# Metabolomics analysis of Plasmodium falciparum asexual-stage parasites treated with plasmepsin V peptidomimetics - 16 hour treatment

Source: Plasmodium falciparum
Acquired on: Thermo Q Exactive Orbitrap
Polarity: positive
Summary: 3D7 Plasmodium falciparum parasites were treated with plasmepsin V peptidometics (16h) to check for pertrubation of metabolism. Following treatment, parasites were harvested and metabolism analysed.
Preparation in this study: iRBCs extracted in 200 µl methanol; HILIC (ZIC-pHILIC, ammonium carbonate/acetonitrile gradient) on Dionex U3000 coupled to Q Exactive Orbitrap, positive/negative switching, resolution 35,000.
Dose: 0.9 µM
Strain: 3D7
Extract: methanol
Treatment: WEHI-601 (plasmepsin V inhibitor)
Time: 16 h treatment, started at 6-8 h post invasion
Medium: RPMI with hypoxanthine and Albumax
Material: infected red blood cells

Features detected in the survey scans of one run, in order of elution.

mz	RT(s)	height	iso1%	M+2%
352.754	65	4.7e4	-	-
128.970	66	4.8e4	-	-
665.818	68	3.7e4	-	-
185.042	68	3.7e4	-	-
495.882	69	5.6e4	-	-
227.151	73	4.1e4	-	-
780.800	74	4.5e4	-	-
1032.750	75	5.2e4	-	-
833.780	75	3.9e4	-	-
581.835	76	4.4e4	-	-
1158.719	77	4.7e4	-	-
340.179	78	4.8e4	-	-
227.212	78	4.3e4	-	-
128.969	78	4.2e4	-	-
128.936	78	3.9e4	-	-
475.873	80	4.5e4	-	-
1125.744	82	4.4e4	-	-
790.318	85	4.0e4	-	-
927.284	86	5.1e4	-	-
1074.737	89	5.9e4	-	-
227.199	89	4.4e4	-	-
749.799	89	4.2e4	-	-
499.827	89	4.2e4	-	-
128.963	90	4.3e4	-	-
539.846	91	4.2e4	-	-
959.756	91	3.8e4	-	-
843.301	95	5.4e4	-	-
517.865	96	4.3e4	-	-
1147.727	97	4.7e4	-	-
453.277	98	4.6e4	-	-
528.854	98	4.2e4	-	-
938.273	98	3.9e4	-	-
158.154	99	4.1e4	-	-
128.962	100	4.2e4	-	-
365.205	100	3.8e4	-	-
885.794	101	4.6e4	-	-
130.966	102	6.7e4	-	-
864.782	105	4.4e4	-	-
269.194	107	3.7e4	-	-
453.277	108	4.8e4	-	-
